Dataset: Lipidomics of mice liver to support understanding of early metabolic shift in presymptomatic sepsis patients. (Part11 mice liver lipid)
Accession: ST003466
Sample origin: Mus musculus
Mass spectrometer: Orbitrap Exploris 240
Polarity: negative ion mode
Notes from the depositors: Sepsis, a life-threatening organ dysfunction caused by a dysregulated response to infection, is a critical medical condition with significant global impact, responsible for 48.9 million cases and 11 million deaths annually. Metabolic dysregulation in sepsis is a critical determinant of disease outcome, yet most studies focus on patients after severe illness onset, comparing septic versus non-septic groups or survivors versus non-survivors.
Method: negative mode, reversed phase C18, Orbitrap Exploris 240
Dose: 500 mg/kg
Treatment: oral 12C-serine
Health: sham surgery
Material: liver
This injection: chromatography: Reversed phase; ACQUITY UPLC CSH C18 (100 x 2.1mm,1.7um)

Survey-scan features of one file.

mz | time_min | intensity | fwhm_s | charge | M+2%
776.523 | 8.05 | 2.6e5 | 8 | - | -
952.435 | 8.05 | 2.5e5 | 8 | - | -
968.483 | 8.05 | 2.4e5 | 8 | - | -
964.479 | 8.05 | 2.0e5 | 18 | - | -
579.070 | 8.06 | 1.1e6 | 8 | 1 | 41
1053.152 | 8.06 | 1.0e6 | 3 | - | -
1071.179 | 8.06 | 8.7e5 | 12 | - | -
900.497 | 8.06 | 8.4e5 | 9 | 1 | -
1006.153 | 8.06 | 4.2e5 | 7 | - | -
976.232 | 8.06 | 3.9e5 | 8 | - | -
787.164 | 8.06 | 3.2e5 | 8 | - | -
1034.157 | 8.06 | 2.9e5 | 9 | - | -
879.507 | 8.06 | 2.7e5 | 8 | - | -
1012.231 | 8.06 | 2.4e5 | 7 | - | -
1036.155 | 8.06 | 2.3e5 | 9 | - | -
895.484 | 8.07 | 1.0e6 | 11 | 1 | -
203.087 | 8.07 | 8.8e5 | 16 | - | -
822.481 | 8.07 | 4.6e5 | 11 | 1 | 61
1090.105 | 8.07 | 3.5e5 | 16 | 1 | -
841.579 | 8.07 | 3.2e5 | 11 | - | -
390.095 | 8.07 | 2.5e5 | 8 | - | -
988.151 | 8.07 | 1.6e5 | 11 | - | -
1160.410 | 8.07 | 1.5e5 | 4 | - | -
932.223 | 8.07 | 1.4e5 | 8 | - | -
862.490 | 8.08 | 4.5e5 | 10 | - | -
1024.437 | 8.08 | 3.7e5 | 12 | 1 | -
1030.455 | 8.08 | 3.6e5 | 10 | 1 | -
938.182 | 8.08 | 3.2e5 | 6 | 1 | -
731.175 | 8.08 | 2.0e5 | 5 | - | -
968.162 | 8.08 | 1.7e5 | 3 | - | -
1092.426 | 8.09 | 2.2e5 | 10 | - | -
962.468 | 8.10 | 8.7e5 | 10 | 1 | -
840.576 | 8.10 | 6.0e5 | 8 | - | -
773.533 | 8.10 | 3.1e5 | 8 | - | -
884.464 | 8.10 | 3.0e5 | 8 | - | -
812.128 | 8.10 | 2.6e5 | 9 | - | -
867.185 | 8.10 | 2.5e5 | 8 | 1 | -
767.533 | 8.11 | 8.6e5 | 10 | - | -
848.485 | 8.12 | 3.3e5 | 10 | 1 | -
935.106 | 8.13 | 6.6e5 | 8 | - | -
839.185 | 8.13 | 4.2e5 | 10 | - | -
811.127 | 8.13 | 3.6e5 | 8 | - | -
865.592 | 8.13 | 2.7e5 | 5 | - | -
653.086 | 8.15 | 1.0e6 | 7 | 1 | 48
744.209 | 8.15 | 5.4e5 | 8 | - | -
744.252 | 8.15 | 2.5e5 | 7 | - | -
768.535 | 8.15 | 2.2e5 | 9 | - | -
920.207 | 8.15 | 1.9e5 | 7 | - | -
671.099 | 8.16 | 8.9e5 | 7 | 1 | 44
744.227 | 8.16 | 8.2e5 | 8 | - | -
744.051 | 8.16 | 7.0e5 | 8 | - | -
861.182 | 8.16 | 6.3e5 | 9 | 1 | 45
952.181 | 8.16 | 5.5e5 | 7 | - | -
859.184 | 8.16 | 5.5e5 | 10 | - | -
860.184 | 8.16 | 5.1e5 | 9 | - | -
892.173 | 8.16 | 5.1e5 | 7 | - | -
744.069 | 8.16 | 5.0e5 | 6 | - | -
593.123 | 8.16 | 4.8e5 | 14 | - | -
918.206 | 8.16 | 2.8e5 | 5 | - | -
746.225 | 8.16 | 2.8e5 | 5 | - | -
813.127 | 8.16 | 2.5e5 | 7 | - | -
744.027 | 8.16 | 2.1e5 | 5 | - | -
1103.133 | 8.16 | 1.6e5 | 14 | - | -
920.561 | 8.16 | 1.6e5 | 8 | - | -
924.078 | 8.17 | 7.1e5 | 8 | 1 | 48
923.078 | 8.17 | 5.7e5 | 10 | - | -
922.076 | 8.17 | 5.6e5 | 9 | - | -
936.105 | 8.17 | 3.3e5 | 7 | - | -
913.455 | 8.17 | 2.4e5 | 10 | - | -
1480.037 | 8.17 | 2.1e5 | 7 | - | -
840.182 | 8.17 | 1.9e5 | 8 | - | -
796.598 | 8.17 | 1.7e5 | 5 | - | -
203.074 | 8.18 | 3.4e5 | 16 | - | -
812.474 | 8.18 | 2.4e5 | 8 | - | -
1102.051 | 8.18 | 2.4e5 | 8 | - | -
790.560 | 8.19 | 8.2e5 | 10 | - | -
810.567 | 8.19 | 2.5e5 | 10 | - | -
1056.046 | 8.20 | 2.5e5 | 7 | - | -
880.537 | 8.21 | 3.2e5 | 10 | 1 | -
845.564 | 8.21 | 2.6e5 | 11 | 1 | -
886.534 | 8.21 | 2.5e5 | 10 | - | -
792.567 | 8.21 | 1.8e5 | 3 | - | -
919.208 | 8.21 | 1.7e5 | 10 | - | -
879.194 | 8.22 | 1.1e6 | 8 | 1 | 79
844.465 | 8.22 | 8.3e5 | 10 | 1 | -
713.145 | 8.22 | 3.7e5 | 8 | 1 | -
1027.522 | 8.22 | 2.7e5 | 11 | 1 | -
876.481 | 8.22 | 1.9e5 | 6 | - | -
913.545 | 8.22 | 1.8e5 | 6 | - | -
1088.492 | 8.22 | 1.5e5 | 12 | - | -
1164.108 | 8.22 | 1.5e5 | 5 | - | -
1498.085 | 8.22 | 1.4e5 | 6 | 1 | -
1431.026 | 8.22 | 1.4e5 | 6 | - | -
958.534 | 8.23 | 8.7e5 | 10 | 1 | -
912.454 | 8.23 | 3.7e5 | 12 | - | -
850.481 | 8.23 | 3.5e5 | 10 | 1 | -
524.081 | 8.23 | 3.2e5 | 8 | 1 | -
1147.093 | 8.23 | 2.7e5 | 8 | 1 | 51
788.523 | 8.23 | 2.6e5 | 10 | - | -
1057.044 | 8.23 | 2.5e5 | 7 | 1 | -
1055.044 | 8.23 | 2.3e5 | 7 | - | -
1101.053 | 8.23 | 2.1e5 | 8 | - | -
1103.051 | 8.23 | 1.9e5 | 7 | - | -
729.179 | 8.23 | 1.5e5 | 7 | 1 | -
818.548 | 8.24 | 5.7e5 | 10 | 1 | 43
1094.509 | 8.24 | 2.5e5 | 6 | 1 | -
967.174 | 8.24 | 2.5e5 | 10 | 1 | 81
965.555 | 8.24 | 2.5e5 | 11 | - | -
1088.126 | 8.24 | 2.4e5 | 10 | - | -
1132.135 | 8.24 | 1.9e5 | 7 | 1 | 78
1145.093 | 8.24 | 1.8e5 | 8 | - | -
980.438 | 8.24 | 1.7e5 | 6 | - | -
830.193 | 8.24 | 1.7e5 | 7 | - | -
1026.521 | 8.25 | 4.8e5 | 11 | - | -
445.085 | 8.25 | 3.7e5 | 6 | 1 | 19
791.562 | 8.25 | 3.6e5 | 10 | - | -
877.120 | 8.25 | 3.2e5 | 7 | - | -
1146.097 | 8.25 | 2.3e5 | 7 | - | -
942.557 | 8.25 | 1.5e5 | 10 | - | -
811.570 | 8.25 | 1.4e5 | 8 | - | -
595.101 | 8.26 | 9.1e5 | 6 | 1 | 42
757.191 | 8.26 | 3.3e5 | 6 | - | -
758.192 | 8.26 | 3.0e5 | 6 | 1 | 38
878.121 | 8.26 | 3.0e5 | 10 | 1 | 55
594.122 | 8.26 | 1.8e5 | 16 | - | -
980.522 | 8.26 | 1.3e5 | 9 | - | -
875.158 | 8.28 | 8.2e5 | 14 | 1 | 16
795.166 | 8.28 | 6.7e5 | 7 | 1 | 37
964.551 | 8.28 | 4.9e5 | 10 | - | -
1085.127 | 8.28 | 3.9e5 | 10 | 1 | 98
1131.133 | 8.28 | 2.0e5 | 8 | - | -
948.508 | 8.28 | 1.6e5 | 8 | - | -
1089.124 | 8.28 | 1.6e5 | 8 | - | -
937.181 | 8.29 | 7.7e5 | 8 | 1 | 75
793.169 | 8.29 | 6.5e5 | 7 | - | -
794.170 | 8.29 | 5.3e5 | 6 | - | -
820.183 | 8.29 | 3.2e5 | 16 | 1 | 67
1005.166 | 8.29 | 2.7e5 | 8 | - | -
829.194 | 8.29 | 1.8e5 | 8 | - | -
831.190 | 8.29 | 1.7e5 | 5 | - | -
1156.478 | 8.29 | 1.5e5 | 8 | - | -
892.085 | 8.31 | 8.8e5 | 3 | 1 | 101
249.978 | 8.31 | 7.6e5 | 3 | - | -
235.926 | 8.31 | 5.5e5 | 3 | - | -
239.949 | 8.31 | 4.8e5 | 3 | - | -
215.868 | 8.31 | 4.0e5 | 3 | - | -
225.897 | 8.31 | 3.5e5 | 3 | - | -
231.932 | 8.31 | 3.1e5 | 3 | - | -
217.866 | 8.31 | 2.4e5 | 3 | - | -
229.921 | 8.31 | 2.3e5 | 3 | - | -
884.053 | 8.31 | 2.0e5 | 3 | - | -
1055.152 | 8.31 | 2.0e5 | 8 | 1 | 30
229.874 | 8.31 | 1.8e5 | 17 | - | -
1046.116 | 8.31 | 1.8e5 | 8 | - | -
1036.090 | 8.31 | 1.6e5 | 10 | 1 | -
882.056 | 8.31 | 1.5e5 | 3 | 1 | -
239.903 | 8.31 | 1.4e5 | 7 | - | -
512.166 | 8.31 | 1.3e5 | 3 | - | -
1006.169 | 8.33 | 2.4e5 | 8 | - | -
843.167 | 8.34 | 1.9e5 | 7 | 1 | 66
558.466 | 8.34 | 1.2e5 | 7 | 1 | 36
568.495 | 8.35 | 2.9e5 | 8 | - | -
1007.155 | 8.35 | 2.8e5 | 10 | 1 | 51
899.565 | 8.35 | 2.3e5 | 8 | 1 | -
963.120 | 8.35 | 1.6e5 | 8 | 1 | 65
931.139 | 8.36 | 2.6e5 | 12 | 1 | 79
929.132 | 8.36 | 2.4e5 | 9 | 1 | -
893.156 | 8.37 | 9.9e5 | 13 | 1 | 72
897.147 | 8.37 | 1.8e5 | 9 | - | -
896.151 | 8.41 | 3.6e5 | 9 | - | -
727.108 | 8.41 | 3.2e5 | 9 | 1 | 56
776.523 | 8.42 | 7.3e5 | 9 | 1 | 14
812.544 | 8.42 | 1.7e5 | 9 | 1 | -
803.196 | 8.43 | 2.4e5 | 9 | 1 | 63
817.157 | 8.44 | 6.7e5 | 9 | 1 | 63
790.537 | 8.44 | 4.9e5 | 9 | 1 | 14
838.491 | 8.44 | 2.0e5 | 11 | 1 | -
502.138 | 8.44 | 1.5e5 | 44 | 1 | -
870.481 | 8.45 | 7.6e5 | 10 | 1 | 17
816.576 | 8.45 | 7.4e5 | 13 | 1 | -
841.579 | 8.45 | 6.8e5 | 10 | 1 | 6
938.468 | 8.45 | 4.3e5 | 11 | - | -
902.496 | 8.45 | 1.5e5 | 9 | 1 | -
876.498 | 8.46 | 3.8e5 | 11 | 1 | 19
1006.455 | 8.46 | 2.0e5 | 11 | 1 | -
908.562 | 8.46 | 1.7e5 | 10 | - | -
860.468 | 8.46 | 1.4e5 | 11 | 1 | -
306.937 | 8.46 | 1.4e5 | 24 | - | -
824.484 | 8.46 | 1.3e5 | 12 | - | -
944.485 | 8.46 | 1.2e5 | 11 | 1 | -
1068.426 | 8.46 | 1.2e5 | 11 | 1 | -
984.549 | 8.47 | 1.6e5 | 14 | 1 | -
953.123 | 8.48 | 5.0e5 | 8 | 1 | 81
772.528 | 8.48 | 3.3e5 | 12 | 1 | 16
922.578 | 8.48 | 3.1e5 | 14 | 1 | -
939.471 | 8.48 | 2.3e5 | 11 | 1 | -
798.481 | 8.48 | 2.1e5 | 11 | 1 | 48
1000.438 | 8.48 | 1.5e5 | 10 | - | -
932.152 | 8.48 | 1.4e5 | 8 | - | -
863.162 | 8.49 | 2.5e5 | 7 | 1 | 72
